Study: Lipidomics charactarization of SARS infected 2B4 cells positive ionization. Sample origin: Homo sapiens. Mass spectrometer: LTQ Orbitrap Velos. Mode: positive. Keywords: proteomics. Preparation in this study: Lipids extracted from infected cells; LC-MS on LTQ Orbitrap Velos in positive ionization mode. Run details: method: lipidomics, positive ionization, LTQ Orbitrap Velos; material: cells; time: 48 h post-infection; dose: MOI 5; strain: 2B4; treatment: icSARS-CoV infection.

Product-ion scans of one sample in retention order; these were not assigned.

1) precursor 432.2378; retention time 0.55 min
strong (>30%): 98.9837 133.0850 414.0785 432.2397
medium (5-30%): 149.0424 177.1110 208.9521 344.0185 360.0305 361.0238 362.0250 396.0670 396.2592 414.2610

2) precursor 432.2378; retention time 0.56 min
strong (>30%): 414.1955 415.2049
medium (5-30%): 320.8953 322.8705 344.0210 388.2227 397.1598 422.9592
weak (<5%): 318.9385 386.2588 396.2481 415.8476 423.6600

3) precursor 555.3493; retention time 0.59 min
strong (>30%): 537.2837 546.8775
medium (5-30%): 397.0178 493.3152 495.2251 511.2426 519.2560 520.2339 538.2193 545.6243
weak (<5%): 524.1684 527.3186 532.9609

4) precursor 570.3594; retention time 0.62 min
strong (>30%): 552.3083 553.3279 561.9249
medium (5-30%): 385.2051 508.5468 510.2225 526.1329 527.1278 534.2794 535.3140 540.0806 542.1843 547.8322 561.2115

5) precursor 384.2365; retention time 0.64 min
strong (>30%): 366.2319 367.1739
medium (5-30%): 263.0865 320.8924 324.1953 340.1736 341.1911 348.2635 349.1481 356.2384 365.2683 367.9742 375.7119 378.2624

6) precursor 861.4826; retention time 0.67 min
strong (>30%): 843.5086 844.3915
medium (5-30%): 763.4358 789.4628 803.7494 817.3212 818.2369 825.4637 826.5255 832.9293 835.3682 847.0574 851.1711 852.1440

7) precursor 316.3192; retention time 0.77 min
strong (>30%): 298.1580 299.0728
medium (5-30%): 106.0380 188.1010 253.9803 255.1020 256.1777 270.2146 272.2250 274.2083 280.0950 281.1602 286.0454 288.0868

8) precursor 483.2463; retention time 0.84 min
strong (>30%): 415.1638 465.1370
medium (5-30%): 171.0923 227.0614 423.1989 439.1709 447.2117 466.1773 474.4893
weak (<5%): 239.2146 281.1879 313.2804 421.3220 437.2405

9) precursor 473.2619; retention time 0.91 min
strong (>30%): 413.1375 455.2071 456.1339
medium (5-30%): 375.3987 407.6882 411.3735 412.2029 415.3697 416.2031 417.3154 429.2309 431.1007 437.2547 464.1940

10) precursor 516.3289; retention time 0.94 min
strong (>30%): 481.3226 498.3280 499.2944
medium (5-30%): 427.0743 456.3325 457.3246 459.5134 460.3937 472.2409 473.3047 480.2962 493.5188 507.2095 507.9187

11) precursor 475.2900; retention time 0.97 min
strong (>30%): 416.2034 419.2313
medium (5-30%): 363.2402 415.1803 457.2010 458.1182
weak (<5%): 431.1664 466.3845

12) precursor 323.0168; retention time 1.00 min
strong (>30%): 323.0167
medium (5-30%): 304.0224
weak (<5%): 98.9839 175.0007 251.0324 295.0214 296.0278 305.0264

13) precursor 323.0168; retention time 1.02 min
strong (>30%): 305.1490
medium (5-30%): 207.1908 209.0685 235.1701 267.0576 277.1313 278.9284 281.0162 287.2639 295.2555 304.2357 306.0758
weak (<5%): 195.0545 225.1477

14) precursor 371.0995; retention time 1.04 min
strong (>30%): 285.0081 355.0681
medium (5-30%): 91.0569 268.2613 268.9774 299.0595
weak (<5%): 111.0431 149.0442

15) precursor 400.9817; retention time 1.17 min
strong (>30%): 300.2086 383.2375
medium (5-30%): 199.0951 299.0862 301.1819 311.2862 341.1213 354.2916 357.1724 365.0454 382.4462 384.0678 386.0378 395.0136

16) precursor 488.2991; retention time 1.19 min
strong (>30%): 415.2385 470.2256 471.1837
medium (5-30%): 327.3124 390.1575 401.0588 429.1693 444.2468 445.2317 452.3734 453.3036 472.2698 479.0104 479.9034

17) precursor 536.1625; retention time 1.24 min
strong (>30%): 149.0441 281.0498 299.0603 415.0342
medium (5-30%): 167.0546 221.0835 223.0625 239.0937 341.0164 344.9746 359.0265 520.9155

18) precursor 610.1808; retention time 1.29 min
strong (>30%): 285.0078 355.0677
medium (5-30%): 149.0439 221.0829 239.0934 281.0494 299.0602 344.9738 400.9812 415.0333 418.9924
weak (<5%): 167.0543

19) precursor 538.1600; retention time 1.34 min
strong (>30%): 149.0441 281.0500 283.0468 299.0602 300.0606 301.0570 346.9725 417.0325 521.9151
medium (5-30%): 151.0409 167.0544 282.0503 361.0237 522.9134

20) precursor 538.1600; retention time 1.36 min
strong (>30%): 505.1263 521.1378
medium (5-30%): 281.0620 283.0377 519.3410 520.3167
weak (<5%): 282.0166

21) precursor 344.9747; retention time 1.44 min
strong (>30%): 327.1074
medium (5-30%): 326.1952 328.1351 329.0280
weak (<5%): 301.1381 315.0443 317.1636 335.9149

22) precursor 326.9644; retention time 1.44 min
strong (>30%): 98.9838 326.9615
medium (5-30%): 153.0690 174.9916 233.0352 251.0449 285.0079 308.0604
weak (<5%): 120.0474

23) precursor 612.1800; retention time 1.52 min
strong (>30%): 285.0082 355.0681 356.0684 357.0656
medium (5-30%): 149.0443 221.0830 239.0940 281.0503 286.0077 287.0045 299.0590 301.0577 402.9825 417.0315

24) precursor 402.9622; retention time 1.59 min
strong (>30%): 283.2567 385.1972 386.1604 387.9594
medium (5-30%): 277.2953 284.2319 333.0916 341.2315 358.9071 367.0464 372.3972 384.2401 386.9664 394.1450

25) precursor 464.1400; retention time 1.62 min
strong (>30%): 404.9360
medium (5-30%): 113.8683 123.0549 136.9009 139.9934 161.9869 181.0721 200.0998 238.7909 265.8803 305.1160 306.2142 306.2878 350.3930

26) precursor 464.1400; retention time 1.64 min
strong (>30%): 446.1162 447.1755
medium (5-30%): 171.1073 389.7599 404.2024 420.2396 429.2047 448.0196 448.8844 455.0580
weak (<5%): 407.1106 411.2685 455.8431 458.0291

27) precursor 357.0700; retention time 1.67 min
strong (>30%): 287.0051 357.0648
medium (5-30%): 91.0571 108.0438 270.9726 285.0083 286.0085
weak (<5%): 268.9950

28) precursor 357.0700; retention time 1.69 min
strong (>30%): 268.9817 339.2328 340.1011
medium (5-30%): 115.0110 245.2380 267.1371 268.0354 297.1720 314.1963 319.2835 321.3041 329.1751 338.2066 348.0030

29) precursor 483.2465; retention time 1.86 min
strong (>30%): 415.2018 465.0736 466.2502
medium (5-30%): 227.1699 341.2584 423.3671 439.1750 447.1952 474.0454 474.8786
weak (<5%): 397.4308 411.2161 448.2541 460.9587

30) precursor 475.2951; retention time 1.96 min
strong (>30%): 419.2158
medium (5-30%): 363.2524 415.2421 416.1890 457.2212 458.2167 466.4315

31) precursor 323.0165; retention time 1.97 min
strong (>30%): 323.0168
medium (5-30%): 251.0325 295.0221 304.0225 305.0260
weak (<5%): 98.9836 175.0018 223.0376 239.0323 252.0351 276.8151 296.0228

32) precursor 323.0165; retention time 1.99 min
strong (>30%): 305.1709
medium (5-30%): 173.2125 249.1139 253.2485 263.2601 267.2095 277.2222 281.1482 287.2158 287.9955 295.1684 304.1740 306.0159 314.7889

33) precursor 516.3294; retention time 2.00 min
strong (>30%): 102.1274
medium (5-30%): 114.1515 158.1003 261.7439 268.0611 282.8065 288.9828 321.8229 361.1040 404.2123 467.1195 487.1140 491.4274 493.8145

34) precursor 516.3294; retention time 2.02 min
strong (>30%): 460.3116 472.2015 498.2214 499.2957
medium (5-30%): 427.2570 455.0863 473.1745 480.0708 481.0412 484.4864 487.8789 500.1360 506.7563 507.9380

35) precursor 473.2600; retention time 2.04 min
strong (>30%): 413.1381 455.1409 456.1580
medium (5-30%): 267.1948 375.3165 397.1622 415.2280 416.2328 417.2125 429.3167 431.1718 439.9703 442.2055 463.9639

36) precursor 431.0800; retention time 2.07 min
strong (>30%): 318.8793 320.8789 342.9660 413.0589
medium (5-30%): 208.9302 311.3065 340.9668 341.9796 414.0279
weak (<5%): 210.9140

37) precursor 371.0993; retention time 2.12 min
strong (>30%): 285.0082 355.0681
medium (5-30%): 91.0571 268.9773
weak (<5%): 149.0442 266.9966

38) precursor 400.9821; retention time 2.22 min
strong (>30%): 300.1524 382.3728 383.2027 384.1091 386.0022
medium (5-30%): 199.2014 201.0356 299.1593 301.1350 312.2023 341.1847 345.2190 357.1497 392.3706

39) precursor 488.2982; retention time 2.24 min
strong (>30%): 415.1927 470.1640
medium (5-30%): 397.2128 401.1515 429.2897 444.2180 453.2998 471.1847 472.1504 479.0892 479.8363

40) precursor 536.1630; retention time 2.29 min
strong (>30%): 149.0442 281.0499 299.0604 415.0341
medium (5-30%): 167.0546 221.0833 223.0626 239.0938 341.0163 344.9746 359.0269 520.9157

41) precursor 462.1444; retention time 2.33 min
strong (>30%): 445.1134
medium (5-30%): 444.1183
weak (<5%): 417.2329 440.4704

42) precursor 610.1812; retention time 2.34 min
strong (>30%): 285.0082 355.0680
medium (5-30%): 91.0572 149.0441 221.0831 239.0936 281.0495 299.0600 344.9743 400.9824 415.0341
weak (<5%): 418.9915

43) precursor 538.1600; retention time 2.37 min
strong (>30%): 149.0442 281.0497 283.0469 299.0601 300.0610 301.0574 346.9721 417.0321 521.9152
medium (5-30%): 151.0408 167.0542 282.0496 460.9477 522.9143

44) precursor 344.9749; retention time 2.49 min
strong (>30%): 327.1637
medium (5-30%): 326.2897 328.3481 329.0890
weak (<5%): 313.2755

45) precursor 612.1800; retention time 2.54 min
strong (>30%): 285.0085 355.0679 356.0684 357.0656
medium (5-30%): 149.0440 221.0834 239.0936 281.0489 286.0083 287.0051 299.0605 301.0572 402.9799 417.0306

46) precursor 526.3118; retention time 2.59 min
strong (>30%): 508.2620
medium (5-30%): 341.2395 385.2497 421.2422 482.2372 509.1804 517.6093

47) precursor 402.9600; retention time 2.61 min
strong (>30%): 402.9562
medium (5-30%): 283.2621 386.9301
weak (<5%): 96.0036 144.1878 218.0338 226.0351 257.9931 284.2613 296.9131 344.9707 345.9727 347.1393 385.0813

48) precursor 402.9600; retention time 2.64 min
strong (>30%): 385.1714 386.1891 387.9042
medium (5-30%): 255.0854 283.2786 315.2095 343.2159 357.1963 359.1356 367.1905 372.0212 373.0418 384.3554 387.0605

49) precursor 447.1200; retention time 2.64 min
strong (>30%): 343.0137 361.0240 401.0458 429.0319 429.0778
medium (5-30%): 119.0856 149.0446 151.0412 167.0546 359.0276 360.0292 373.0533 412.0428 428.0583

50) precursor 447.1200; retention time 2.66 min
strong (>30%): 431.0922
medium (5-30%): 429.0874 430.2002
weak (<5%): 416.2122

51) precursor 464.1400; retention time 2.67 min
strong (>30%): 123.0546 404.9372
medium (5-30%): 116.9703 124.0574 324.0195 343.7528 406.9445 412.7021 434.8147

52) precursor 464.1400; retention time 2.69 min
strong (>30%): 446.1632 447.1508
medium (5-30%): 404.1600 420.2163 421.9897 429.3279 445.4514 454.9813 455.8820
weak (<5%): 123.0111 459.0888

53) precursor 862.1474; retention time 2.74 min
strong (>30%): 827.2838 845.1406
medium (5-30%): 208.1175 284.1053 676.6844 677.6863 791.7858 802.3604 809.2612 818.2829 836.1166 840.3337 843.9003 849.9183

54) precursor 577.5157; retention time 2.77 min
strong (>30%): 559.1831 561.1024
medium (5-30%): 239.2760 265.3100 479.2785 533.2650 534.2144 543.0402 560.2377 566.5817 568.2006 569.0184
weak (<5%): 535.1743 565.8220

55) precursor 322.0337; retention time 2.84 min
strong (>30%): 287.0123 303.3682 304.1080 304.9594
medium (5-30%): 202.0179 251.1178 261.9685 277.1470 278.1577 280.0378 294.2601
weak (<5%): 198.2542 249.9875 286.2378

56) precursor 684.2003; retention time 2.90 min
strong (>30%): 221.0831 341.0162 355.0682 359.0268
medium (5-30%): 91.0565 149.0440 167.0524 225.0423 239.0941 281.0486 285.0075 299.0590 400.9846 429.0865

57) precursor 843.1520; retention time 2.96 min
strong (>30%): 411.0586 412.0428 808.1143

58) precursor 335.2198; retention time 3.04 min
strong (>30%): 204.9981 317.1284
medium (5-30%): 113.1487 149.0010 223.0549 233.0268 261.1709 275.1652 289.1916 291.1175 299.2971 307.2593 318.1041 326.3900

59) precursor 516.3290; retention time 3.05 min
strong (>30%): 102.1273
weak (<5%): 142.8902 148.1887 174.9841 189.9035 195.9360 309.7749 328.9998 373.6780 379.3544 425.7780

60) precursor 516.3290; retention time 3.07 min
strong (>30%): 498.1887 499.3053 507.1568
medium (5-30%): 373.2146 375.3223 456.2534 457.3943 460.3992 472.3314 473.2220 474.4501 481.0295 491.5554 493.9450
